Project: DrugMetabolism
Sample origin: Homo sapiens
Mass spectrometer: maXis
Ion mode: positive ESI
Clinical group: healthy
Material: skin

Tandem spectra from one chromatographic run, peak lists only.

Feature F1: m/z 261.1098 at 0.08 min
128.9005;3,
133.0059;3,
149.0029;3,
153.1169;3,
195.0223;3,
195.9335;3,
206.9140;4,
234.9922;4,
240.0243;4,
241.9485;7,
252.8460;6,
256.8786;3,
261.1109;100

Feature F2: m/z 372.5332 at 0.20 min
198.9385;37,
214.9138;27,
216.9502;78,
218.9921;19,
232.9252;73,
234.9598;100,
235.9638;41,
236.9597;61,
250.9420;89,
254.9268;43,
304.9445;21,
310.7274;20,
348.9354;27,
348.9971;21,
349.9384;29,
356.2908;21,
364.9167;32,
366.9258;20

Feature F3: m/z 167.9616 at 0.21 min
84.9553;100,
85.9604;3,
102.9664;21,
105.9583;4,
125.9846;23,
143.9951;31,
145.0330;9,
149.9488;5,
162.0054;20,
167.9617;9

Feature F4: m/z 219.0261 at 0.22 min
90.9707;21,
130.9928;24,
142.0096;14,
149.0075;21,
155.9978;12,
161.0264;35,
162.0006;14,
164.0349;14,
167.0290;13,
168.0081;24,
177.0107;32,
182.0341;31,
191.0372;24,
195.0133;27,
200.0428;60,
200.2560;12,
209.0473;53,
219.0260;100

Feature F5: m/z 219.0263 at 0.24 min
106.0468;4,
123.9978;6,
126.0032;5,
145.0503;5,
161.0276;49,
173.0277;6,
177.0086;11,
178.0480;5,
179.0388;5,
180.9963;5,
190.0877;5,
195.0199;8,
200.0437;12,
201.0844;7,
202.0395;7,
209.0471;7,
216.0421;5,
219.0261;100

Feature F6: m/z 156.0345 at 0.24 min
85.0247;8,
99.0345;8,
105.0161;20,
110.0676;9,
111.0154;33,
112.0225;12,
114.0219;11,
117.0172;18,
118.0247;9,
120.0221;41,
126.0211;42,
128.0178;10,
130.9978;53,
135.0282;55,
141.0311;24,
147.0252;26,
149.0098;29,
156.0330;100

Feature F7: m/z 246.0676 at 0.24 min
85.0236;4,
126.0210;9,
147.0296;11,
155.0279;6,
156.0344;30,
161.0277;7,
164.0334;6,
165.0398;10,
167.0211;6,
170.0313;10,
172.9764;10,
182.0311;5,
185.0422;5,
191.0385;40,
192.0402;4,
200.0438;100,
202.0519;5,
209.0484;23

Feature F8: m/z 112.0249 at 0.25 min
75.0040;13,
81.0026;6,
84.0110;24,
90.0105;8,
93.0156;100,
97.0191;3,
98.0126;4,
99.0158;31,
103.0253;5,
106.0248;7,
110.0602;3,
112.0256;95

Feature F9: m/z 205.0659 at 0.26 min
100.0741;7,
130.9998;10,
132.0225;8,
133.0316;9,
144.0614;15,
145.0471;8,
158.0824;9,
160.9826;15,
163.0579;10,
167.1033;7,
173.0425;16,
176.9793;7,
186.1119;8,
187.0482;9,
187.0767;8,
188.1203;8,
203.0500;13,
205.0661;100

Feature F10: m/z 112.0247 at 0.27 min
75.0034;12,
84.0094;21,
86.9705;3,
90.0125;28,
93.0165;100,
98.9716;5,
99.0178;56,
103.0193;4,
106.0237;5,
112.0261;62

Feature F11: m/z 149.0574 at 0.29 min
84.0110;6,
84.0397;12,
85.0272;4,
88.0371;4,
98.0065;4,
102.0491;13,
104.0576;4,
105.0305;11,
105.9597;13,
106.0334;5,
118.0246;5,
121.0327;5,
124.0788;5,
130.0460;44,
131.0541;10,
133.0321;4,
140.9814;4,
149.0577;100

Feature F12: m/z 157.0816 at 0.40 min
86.9343;6,
87.0380;10,
101.0226;6,
105.9310;5,
106.9888;7,
125.0102;13,
126.9507;6,
128.9470;4,
135.9411;5,
142.9547;7,
143.0260;16,
147.0094;6,
147.0432;6,
154.9390;5,
157.0822;100

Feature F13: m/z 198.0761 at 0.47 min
112.0249;5,
128.9469;11,
132.9737;5,
135.9424;7,
137.0549;21,
151.0337;7,
151.0707;5,
153.0659;7,
158.9600;9,
165.0434;10,
174.9694;5,
175.0227;6,
179.0677;7,
183.0591;7,
192.0657;7,
193.0066;6,
196.1040;5,
198.0793;100

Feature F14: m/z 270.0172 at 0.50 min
93.0228;8,
127.0478;7,
143.0277;9,
150.1095;9,
185.0003;15,
195.0862;7,
195.9800;7,
199.9857;7,
203.0096;17,
205.9836;8,
224.0202;8,
228.9915;29,
235.0013;7,
237.0173;12,
247.0001;100,
253.0695;8,
264.0210;9,
265.0110;26

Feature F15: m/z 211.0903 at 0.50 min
87.0379;13,
105.0304;27,
149.0069;7,
149.0571;100,
150.0579;17,
151.0368;9,
152.0085;8,
153.0159;6,
153.0474;5,
161.0210;8,
166.1571;8,
193.0683;5,
193.1175;5,
198.0157;7,
198.0654;7,
200.0036;5,
201.0016;6,
211.0936;26

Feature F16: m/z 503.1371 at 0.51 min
131.0692;5,
162.0735;5,
173.0016;6,
178.0187;4,
185.0448;6,
237.0382;4,
315.0757;4,
321.9780;4,
340.0745;5,
341.0854;22,
344.1052;7,
364.0595;4,
369.0408;5,
378.9973;8,
393.0551;4,
452.3489;5,
500.6062;6,
503.1374;100

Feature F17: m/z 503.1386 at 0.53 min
177.0316;5,
246.9721;5,
261.0001;5,
263.1336;5,
271.0217;5,
272.0162;6,
286.0190;5,
309.0091;6,
338.0993;5,
340.0923;6,
341.0880;22,
342.0896;5,
367.0712;6,
383.1193;5,
387.0841;6,
396.9102;7,
488.7196;6,
503.1382;100

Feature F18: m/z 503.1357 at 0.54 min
173.0881;4,
231.0452;4,
233.0111;5,
287.0538;6,
314.0303;5,
315.0276;5,
317.0807;5,
322.0147;4,
335.0269;5,
340.0445;4,
340.0773;6,
341.0826;12,
343.0866;6,
346.1035;4,
368.0507;4,
386.9821;6,
494.1269;4,
503.1367;100

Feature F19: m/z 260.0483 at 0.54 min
111.0391;59,
114.9742;52,
136.9528;67,
145.0473;59,
155.0002;57,
170.0763;67,
175.9600;52,
175.9907;52,
179.0006;74,
179.0242;50,
182.8905;67,
194.0333;61,
202.9995;48,
212.9352;48,
215.0555;72,
226.9477;70,
242.0253;57,
247.0098;100

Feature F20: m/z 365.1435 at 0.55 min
144.1059;40,
191.0233;64,
200.0928;32,
202.0611;26,
217.0540;32,
221.0391;25,
233.0831;27,
234.0771;37,
239.9757;36,
247.0483;100,
250.0512;32,
252.0578;46,
260.0524;30,
273.0390;26,
275.0697;36,
289.0196;29,
306.0055;43,
317.0398;51

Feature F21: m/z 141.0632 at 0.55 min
90.9459;14,
94.0190;4,
95.0125;4,
97.9608;4,
108.9549;6,
109.0196;4,
112.0399;4,
113.0649;25,
113.9575;4,
113.9704;4,
114.0346;4,
114.0709;5,
119.0142;4,
123.0060;4,
123.0419;4,
128.9408;5,
131.9713;13,
141.0622;100

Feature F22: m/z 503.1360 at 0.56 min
115.0437;6,
121.0835;5,
151.0361;7,
196.0544;5,
252.0686;5,
268.1208;5,
311.0643;8,
325.9748;5,
341.0881;42,
342.0946;8,
343.0782;8,
348.1059;5,
358.0492;7,
361.0414;5,
406.0342;5,
468.2127;5,
470.9857;5,
503.1353;100

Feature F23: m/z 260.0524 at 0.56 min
115.0348;41,
141.0617;44,
141.9602;47,
154.9863;42,
163.9390;48,
170.9681;44,
191.0198;100,
191.1453;47,
195.0296;70,
195.0638;44,
199.0909;39,
214.9958;41,
219.9729;41,
223.0044;41,
228.9904;48,
237.0202;59,
247.0012;76,
260.0562;52

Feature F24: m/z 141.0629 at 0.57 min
81.9561;7,
88.9481;5,
90.9377;11,
98.9816;5,
106.9365;6,
108.9545;14,
112.9405;6,
113.0656;44,
113.9613;8,
114.0731;5,
116.9517;6,
117.9720;6,
123.0725;6,
127.0264;9,
128.9467;10,
130.9628;12,
131.9718;16,
141.0635;100

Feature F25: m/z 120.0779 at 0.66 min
78.9796;5,
103.0497;13,
110.9987;5,
120.0784;100

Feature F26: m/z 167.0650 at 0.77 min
79.0496;5,
84.9553;40,
102.9630;6,
107.0822;7,
120.0750;7,
125.9796;8,
133.9339;6,
140.9738;5,
143.9982;20,
145.0284;7,
149.0078;5,
151.0956;5,
156.9729;4,
158.9641;6,
162.0069;12,
163.0306;8,
167.0663;100

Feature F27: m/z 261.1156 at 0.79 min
93.0681;6,
135.9411;6,
142.0522;8,
142.0880;7,
150.9998;8,
156.9931;5,
165.9041;7,
187.0161;6,
200.9861;7,
210.9813;5,
211.0910;5,
219.9921;7,
222.9904;7,
225.1433;6,
238.9511;7,
248.1651;5,
256.8830;6,
261.1118;100

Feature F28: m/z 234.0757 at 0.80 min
84.0257;16,
113.9590;10,
141.0646;99,
142.0642;23,
185.9274;16,
192.9915;14,
195.0618;13,
204.9367;25,
207.0021;11,
212.9440;16,
215.0870;28,
217.1078;13,
218.0790;14,
221.9922;19,
225.9661;20,
227.9331;16,
234.0791;100

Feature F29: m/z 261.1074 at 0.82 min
130.9689;5,
131.9550;6,
131.9969;8,
147.0450;7,
152.9590;6,
162.9163;6,
170.0195;7,
188.9819;8,
189.0190;6,
191.0199;5,
191.0432;16,
194.9552;7,
197.1258;6,
210.0345;8,
218.9905;7,
227.0876;5,
243.0947;6,
261.1081;100

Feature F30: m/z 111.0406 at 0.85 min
86.9991;42,
93.0171;7,
95.0110;7,
96.0061;25,
98.9620;7,
99.0150;7,
111.0394;100

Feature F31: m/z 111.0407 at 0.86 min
86.9983;19,
88.9455;3,
93.0134;5,
96.0045;21,
107.0065;5,
111.0414;100

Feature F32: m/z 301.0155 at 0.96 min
100.0321;5,
169.0577;7,
177.1637;4,
178.9735;4,
181.0712;5,
183.9798;4,
185.0811;7,
186.0902;25,
205.9672;4,
216.9646;4,
220.0241;6,
221.0575;100,
222.0631;22,
223.0551;44,
240.0952;5,
253.0428;4,
254.2472;4,
301.0162;12

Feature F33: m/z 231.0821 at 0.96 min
131.9735;9,
150.0626;6,
158.9218;10,
164.9045;11,
176.9691;10,
180.9090;8,
188.1209;10,
188.9141;9,
189.9902;11,
196.1319;12,
196.9499;9,
204.9981;14,
218.9513;10,
231.0827;100

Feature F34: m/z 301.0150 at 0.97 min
149.0609;3,
164.9785;3,
185.0842;9,
186.0875;19,
221.0583;100,
222.0605;8,
223.0562;13,
281.9475;4,
301.0154;12

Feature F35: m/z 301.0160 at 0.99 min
157.0797;3,
185.0820;7,
186.0889;18,
193.9243;3,
204.0240;8,
221.0586;100,
222.0600;14,
223.0544;18,
301.0133;19

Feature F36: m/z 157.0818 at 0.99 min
90.9428;6,
112.0230;13,
116.9735;7,
126.0385;7,
128.9415;5,
130.9986;8,
133.9448;6,
135.9368;8,
137.0230;5,
139.0692;7,
143.0148;13,
147.0300;8,
152.9585;9,
157.0817;100

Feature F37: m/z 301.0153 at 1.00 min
185.0795;4,
186.0889;22,
204.0281;4,
220.0566;3,
221.0586;100,
222.0616;15,
223.0550;21,
301.0128;15

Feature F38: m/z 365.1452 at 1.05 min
178.9666;16,
191.0572;18,
219.0550;25,
233.0772;100,
235.0947;23,
263.0012;42,
264.9188;15,
285.0262;15,
290.0370;18,
291.9600;23,
294.9383;15,
342.2525;25,
342.9105;15,
343.1509;17,
349.2945;24,
360.8186;22,
363.1046;19,
363.1712;17

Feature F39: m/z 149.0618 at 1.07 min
74.9482;14,
89.9262;12,
105.0297;100,
105.9607;43,
116.9673;19,
124.9534;15,
128.0476;21,
130.0033;14,
130.0460;20,
130.9980;19,
131.0407;14,
137.0575;26

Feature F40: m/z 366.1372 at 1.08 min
141.9489;18,
173.0488;22,
219.0596;18,
221.0790;19,
228.9734;23,
233.0740;41,
234.0799;42,
246.8401;17,
247.1146;23,
256.0181;22,
274.0042;22,
280.9278;24,
281.0586;28,
305.2447;17,
333.1451;24,
341.1182;22,
345.7047;18,
366.1364;100

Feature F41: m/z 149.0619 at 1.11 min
100.9880;52,
105.0289;98,
105.9594;45,
108.9482;68,
119.0131;45,
123.0776;43,
130.9643;50,
132.0016;36,
135.0466;100,
136.9894;86

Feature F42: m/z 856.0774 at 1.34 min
232.9040;4,
233.0773;91,
234.0813;11,
235.0582;100,
236.0567;9,
373.9801;4,
429.0107;4,
542.5585;6,
593.7914;4,
636.7429;4,
644.0106;52,
680.0963;5,
696.9167;5,
730.5272;4,
735.9903;6,
761.1138;5,
787.6843;5,
817.6877;5

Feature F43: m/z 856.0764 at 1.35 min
199.1002;5,
232.0417;5,
233.0760;75,
234.0768;5,
235.0076;6,
235.0567;100,
236.0598;8,
254.0136;5,
360.1310;4,
436.5230;5,
622.0190;5,
644.0110;37,
644.0641;4,
674.4515;5,
687.7264;4,
707.9170;5,
713.8714;4,
768.8024;5

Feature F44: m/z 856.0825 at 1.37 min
232.0412;6,
233.0766;100,
234.0812;9,
235.0574;89,
236.0573;9,
236.0874;5,
239.0985;6,
425.0124;5,
523.0247;5,
535.1835;7,
580.8242;5,
598.9429;5,
644.0117;25,
645.0104;12,
649.8903;6,
663.7672;6,
703.6739;5,
729.8896;7

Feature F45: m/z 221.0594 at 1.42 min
98.9659;6,
165.9880;5,
166.9814;6,
174.9421;6,
177.0570;10,
179.9486;5,
185.0844;6,
186.0846;14,
187.0805;4,
194.1098;10,
195.0162;4,
204.0533;6,
217.9400;11,
221.0608;100

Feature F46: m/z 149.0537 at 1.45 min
75.0356;4,
105.0305;17,
106.0319;8,
122.0176;5,
125.0129;12,
130.0504;8,
132.0021;5,
137.0199;5,
149.0576;100

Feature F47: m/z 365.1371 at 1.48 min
82.0618;5,
89.0157;6,
115.0725;6,
169.0468;7,
243.0974;6,
261.0608;6,
266.9941;5,
289.0833;5,
295.0550;16,
303.9960;4,
342.4203;7,
354.3403;4,
361.4344;5,
365.1337;100

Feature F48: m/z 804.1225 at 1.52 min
182.9477;5,
183.0977;100,
184.1010;14,
644.0149;15

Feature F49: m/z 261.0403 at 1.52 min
83.0060;12,
99.1114;10,
125.0934;57,
143.1026;100,
144.1160;11,
158.9868;11,
159.9833;12,
178.9899;14,
187.0299;14,
201.9921;12,
222.9343;9,
223.0563;15,
233.0353;14,
235.0448;11,
236.9101;10,
243.0317;18,
254.9723;10,
261.0409;24

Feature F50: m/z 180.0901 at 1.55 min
97.0788;5,
105.0312;8,
123.0158;5,
125.0953;6,
134.9675;7,
143.1053;5,
144.0611;6,
148.1634;7,
151.0124;6,
157.0579;7,
157.9765;11,
160.9381;5,
161.0521;9,
162.0824;15,
168.0868;6,
169.9602;7,
171.0835;100,
180.0905;73

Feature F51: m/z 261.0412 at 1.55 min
124.0823;10,
125.0902;50,
132.9551;19,
143.1039;100,
144.1081;16,
147.9613;10,
164.9926;19,
165.9943;12,
177.0915;10,
180.0894;42,
180.1233;12,
181.0946;17,
188.9827;19,
215.0355;9,
217.0492;16,
235.0822;9,
243.0347;35,
256.9178;10

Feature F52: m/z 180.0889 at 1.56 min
88.9676;6,
95.0853;4,
133.0110;5,
139.9573;4,
143.1040;11,
144.0632;11,
153.0657;5,
154.0393;5,
157.0481;6,
157.9708;9,
162.0732;5,
162.1005;5,
168.0368;7,
171.0360;4,
171.0843;100,
171.1874;5,
173.0520;5,
180.0894;79

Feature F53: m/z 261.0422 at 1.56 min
83.0807;10,
114.9678;10,
125.0929;47,
132.0874;11,
142.9435;11,
143.1028;100,
144.1044;23,
171.0839;63,
176.9856;20,
180.0853;40,
190.9981;10,
202.9602;19,
202.9967;11,
215.0033;11,
217.0525;11,
235.0879;19,
243.0359;46,
261.0410;18

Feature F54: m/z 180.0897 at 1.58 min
105.0281;9,
107.1203;6,
111.9663;5,
118.0462;7,
121.0953;5,
125.0887;10,
133.0482;7,
135.0501;6,
139.9643;8,
144.0548;4,
153.9583;4,
155.0231;6,
157.0253;7,
157.9792;14,
162.0771;10,
171.0838;86,
176.0896;6,
180.0875;100

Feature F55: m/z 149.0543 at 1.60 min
80.9820;74,
93.0654;69,
96.9918;94,
100.0194;74,
105.0298;100,
106.9369;57,
109.0364;86,
118.0403;71,
123.9747;69,
127.0504;66,
130.0008;51,
138.0397;86

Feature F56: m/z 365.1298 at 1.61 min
159.0754;46,
208.0606;60,
220.0518;50,
223.9800;50,
233.9448;52,
241.1051;44,
262.9346;54,
281.8726;44,
281.9165;64,
290.9250;64,
295.0621;64,
305.8654;58,
308.8978;100,
308.9793;44,
321.1590;42,
344.9948;54,
359.8481;48,
363.1432;44

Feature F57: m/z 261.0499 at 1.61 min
88.9612;17,
89.9382;21,
125.0889;29,
125.9600;15,
143.0676;18,
143.1044;100,
148.9994;21,
157.9643;15,
160.9568;20,
165.1329;26,
168.0739;21,
190.9872;16,
198.9077;17,
217.0722;16,
217.9524;20,
237.9461;20,
242.0191;15,
243.0261;23

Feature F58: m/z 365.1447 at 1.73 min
105.0318;41,
149.0089;55,
170.9670;39,
171.0197;43,
196.0735;71,
225.0510;59,
272.8691;41,
275.0833;55,
287.1383;61,
289.9475;37,
291.0058;55,
298.0093;37,
304.0916;100,
309.0657;39,
317.8694;43,
327.1457;49,
335.8752;39,
340.9337;55

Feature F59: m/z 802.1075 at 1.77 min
181.0809;100,
181.2166;5,
182.0894;6,
183.0974;22,
199.0893;3,
581.7604;3,
591.8931;4,
601.9688;3,
622.0303;13,
644.0132;10,
646.2690;4,
658.3881;4,
665.3112;3,
671.0244;4,
732.4810;3,
745.5018;4,
746.8775;3,
752.2588;3

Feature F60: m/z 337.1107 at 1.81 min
151.1033;8,
160.9832;7,
181.0827;100,
182.0877;14,
189.9749;8,
215.0689;8,
228.9959;9,
233.9228;7,
245.0209;7,
253.0663;7,
270.0746;11,
271.0786;8,
273.9718;11,
275.1570;9,
292.8726;11,
300.0249;7,
311.0588;7,
335.0692;10

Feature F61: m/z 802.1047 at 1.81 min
181.0828;100,
182.0826;17,
183.0968;8,
184.1110;4,
260.9793;3,
265.0236;3,
480.8089;3,
582.2813;3,
609.4514;3,
614.4153;3,
616.8454;3,
622.0405;4,
627.2927;3,
644.0117;17,
649.8577;3,
706.8554;4

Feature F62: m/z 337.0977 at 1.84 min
181.0824;100,
188.0671;10,
212.0350;10,
222.1191;14,
223.9820;9,
238.0846;14,
258.8600;10,
263.0055;11,
264.0861;11,
271.0514;11,
271.1082;11,
275.8948;10,
285.0641;12,
294.1176;10,
295.8525;13,
308.0059;14,
335.1041;13,
335.1836;19

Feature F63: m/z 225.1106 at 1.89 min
99.0381;6,
119.0782;10,
125.0555;6,
130.9964;7,
151.1038;6,
159.9689;25,
179.0452;9,
180.0110;7,
191.0614;7,
194.0501;9,
201.9929;7,
202.9653;9,
203.0560;14,
204.0079;6,
212.9916;6,
213.9700;9,
215.9162;9,
225.1089;100

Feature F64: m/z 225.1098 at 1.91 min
127.0726;7,
140.0358;9,
147.0871;7,
149.0105;7,
153.9609;8,
155.0697;7,
163.0591;8,
170.9730;7,
182.9867;7,
199.9672;9,
200.9705;16,
203.0409;9,
203.0596;11,
206.0467;7,
207.1124;9,
215.1031;10,
222.0156;10,
225.1125;100

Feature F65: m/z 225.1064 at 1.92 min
81.0668;6,
102.9665;5,
113.9600;5,
125.0243;6,
130.0807;7,
136.9233;5,
141.9552;7,
144.9190;5,
159.9656;13,
160.9906;5,
167.1411;6,
172.9524;5,
175.0051;6,
178.0586;10,
183.0171;6,
196.9152;5,
209.1266;7,
225.1090;100

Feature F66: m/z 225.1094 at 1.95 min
141.0457;5,
141.9510;5,
154.9367;4,
159.9706;12,
161.0900;4,
165.1260;5,
179.1127;4,
184.0266;4,
184.9714;8,
197.0860;4,
202.9783;3,
203.8763;5,
205.0007;5,
206.0521;4,
218.9890;5,
225.1089;100

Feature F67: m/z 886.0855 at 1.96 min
261.1158;9,
265.0689;100,
265.1224;5,
265.1470;14,
266.0726;19,
267.0776;10,
269.1175;6,
481.5609;5,
503.1970;6,
556.3680;6,
595.2103;6,
644.0137;23,
645.0166;8,
726.0351;6,
729.4922;5,
750.3586;6,
790.1476;9,
854.7405;5

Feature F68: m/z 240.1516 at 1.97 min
81.0287;9,
89.0539;100,
97.0230;5,
105.0287;8,
133.0804;69,
134.0873;6,
163.0746;30,
164.0841;7,
177.1108;10,
177.9330;9,
181.0496;13,
181.0877;9,
193.1240;8,
195.0176;8,
195.1185;6,
204.0728;7,
211.9749;9,
232.0229;7

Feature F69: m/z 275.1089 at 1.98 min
116.9975;7,
139.0362;9,
158.9616;7,
161.9535;7,
172.9486;8,
172.9881;7,
175.0298;10,
212.0681;8,
214.0019;11,
217.1019;6,
221.0617;7,
230.0038;7,
230.0263;8,
234.9427;13,
252.9877;10,
258.1456;7,
259.0981;16,
275.1120;100

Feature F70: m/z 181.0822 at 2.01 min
90.9424;10,
95.0465;9,
97.0606;10,
98.9555;7,
106.9603;7,
109.0638;6,
115.9716;8,
131.9730;10,
137.0611;9,
139.9598;11,
141.9552;24,
142.1863;8,
148.9702;8,
151.0341;7,
157.0062;9,
159.9693;89,
177.9748;11,
181.0825;100

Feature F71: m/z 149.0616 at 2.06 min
105.0287;100,
105.9592;44,
106.0296;31,
121.0242;35,
123.9624;40,
131.9987;51,
134.0429;33

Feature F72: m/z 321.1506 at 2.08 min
133.0702;3,
149.0371;3,
155.1070;2,
176.9658;3,
206.9958;5,
207.9978;4,
212.0569;3,
240.9367;3,
243.2957;3,
244.0427;3,
247.0241;5,
248.9708;3,
258.0392;3,
270.9619;2,
280.1668;3,
303.1436;45,
304.1399;6,
321.1510;100

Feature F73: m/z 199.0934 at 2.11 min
117.9485;8,
131.9740;10,
148.0515;13,
149.0558;7,
154.0572;7,
158.0107;7,
158.9584;20,
166.0572;11,
167.0349;7,
167.0640;14,
175.0619;9,
176.9713;15,
177.9570;10,
178.1143;7,
181.0490;11,
181.0853;100,
182.0888;8,
199.0968;62

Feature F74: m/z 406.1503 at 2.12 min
104.0650;17,
123.0386;7,
139.0359;13,
149.0563;4,
151.0395;20,
152.0455;4,
181.0471;4,
229.0421;4,
249.1563;6,
265.7868;4,
303.0396;5,
303.0851;100,
304.0854;10,
305.0939;7,
315.0120;4,
322.1646;4,
389.1079;4,
406.1487;6
